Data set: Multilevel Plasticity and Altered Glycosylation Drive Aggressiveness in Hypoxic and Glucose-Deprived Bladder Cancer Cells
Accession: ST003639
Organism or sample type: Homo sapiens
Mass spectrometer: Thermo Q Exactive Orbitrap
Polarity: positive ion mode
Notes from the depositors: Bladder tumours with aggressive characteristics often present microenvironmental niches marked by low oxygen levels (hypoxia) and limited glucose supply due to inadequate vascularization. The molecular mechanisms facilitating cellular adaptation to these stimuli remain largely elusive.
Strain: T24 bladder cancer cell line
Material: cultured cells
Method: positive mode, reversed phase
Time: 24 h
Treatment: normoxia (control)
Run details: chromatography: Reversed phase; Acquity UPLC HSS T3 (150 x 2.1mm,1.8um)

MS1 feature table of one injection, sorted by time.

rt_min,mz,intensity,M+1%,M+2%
14.07,216.175,4.3e4,-,-
14.09,136.037,2.4e5,-,-
14.09,455.444,4.9e4,-,-
14.09,421.365,4.3e4,-,-
14.09,206.100,4.2e4,-,-
14.11,170.173,5.5e4,-,-
14.11,172.152,4.1e4,-,-
14.11,433.366,4.0e4,-,-
14.13,1011.892,4.6e4,-,-
14.13,148.112,4.4e4,-,-
14.13,172.115,4.3e4,-,-
14.16,702.212,7.5e4,-,-
14.16,209.154,5.0e4,-,-
14.16,85.085,4.8e4,-,-
14.16,176.135,4.8e4,-,-
14.16,130.043,3.8e4,-,-
14.16,164.107,3.8e4,-,-
14.18,136.005,2.3e5,-,-
14.20,308.279,5.2e4,-,-
14.20,412.393,4.6e4,-,-
14.20,564.427,4.4e4,-,-
14.20,585.468,4.3e4,-,-
14.20,150.043,4.2e4,-,-
14.22,120.102,2.5e5,-,-
14.22,833.237,4.3e4,-,-
14.25,135.013,5.1e4,-,-
14.25,504.456,4.5e4,-,-
14.25,89.060,4.4e4,-,-
14.25,780.548,3.7e4,-,-
14.27,394.346,4.9e4,-,-
14.31,686.437,7.0e4,-,-
14.31,463.451,4.2e4,-,-
14.31,750.540,4.1e4,-,-
14.34,507.511,7.1e4,-,-
14.34,139.075,4.0e4,-,-
14.34,150.086,3.6e4,-,-
14.36,798.465,2.0e5,58,-
14.36,494.502,6.0e4,-,-
14.36,707.539,5.2e4,-,-
14.36,244.191,5.1e4,-,-
14.36,587.484,5.0e4,-,-
14.36,558.523,4.6e4,-,-
14.36,804.551,4.2e4,-,-
14.36,177.102,3.8e4,-,-
14.38,718.572,1.5e5,48,-
14.38,558.477,1.3e5,-,-
14.38,73.717,8.3e4,-,-
14.38,105.070,5.4e4,-,-
14.38,73.716,5.2e4,-,-
14.38,1009.875,4.9e4,-,-
14.38,509.456,4.6e4,-,-
14.41,451.413,4.9e4,-,-
14.41,130.043,4.5e4,-,-
14.41,1045.875,4.2e4,-,-
14.43,73.828,3.4e4,-,-
14.45,150.091,6.2e4,-,-
14.45,512.476,4.7e4,-,-
14.47,136.065,2.8e5,-,-
14.47,136.039,1.9e5,-,-
14.47,478.416,4.1e4,-,-
14.47,256.175,4.1e4,-,-
14.47,143.106,4.0e4,-,-
14.47,164.126,3.7e4,-,-
14.50,760.219,6.4e4,-,-
14.50,539.467,4.3e4,-,-
14.50,172.115,3.8e4,-,-
14.52,308.279,5.1e4,-,-
14.54,836.612,3.9e4,-,-
14.56,467.444,4.7e4,-,-
14.59,136.039,1.8e5,-,-
14.59,596.509,7.9e4,-,-
14.59,109.084,5.1e4,-,-
14.59,1036.896,5.1e4,-,-
14.59,156.138,5.0e4,-,-
14.59,504.456,4.6e4,-,-
14.59,314.146,4.3e4,-,-
14.59,536.495,4.3e4,-,-
14.61,724.525,4.8e4,-,-
14.61,535.396,4.7e4,-,-
14.61,270.279,4.7e4,-,-
14.61,178.032,4.2e4,-,-
14.61,1025.908,4.2e4,-,-
14.61,134.060,4.1e4,-,-
14.61,149.060,4.0e4,-,-
14.61,524.538,3.9e4,-,-
14.63,130.123,7.2e4,-,-
14.63,148.112,4.5e4,-,-
14.63,412.393,4.4e4,-,-
14.65,744.588,5.8e4,-,-
14.65,127.112,5.5e4,-,-
14.65,116.071,3.8e4,-,-
14.68,135.978,3.0e5,-,-
14.68,682.486,1.1e5,-,-
14.68,793.589,4.7e4,-,-
14.68,479.444,3.7e4,-,-
14.70,546.522,5.1e4,-,-
14.70,804.551,3.9e4,-,-
14.70,244.190,3.8e4,-,-
14.72,785.586,9.7e4,-,-
14.72,506.471,5.0e4,-,-
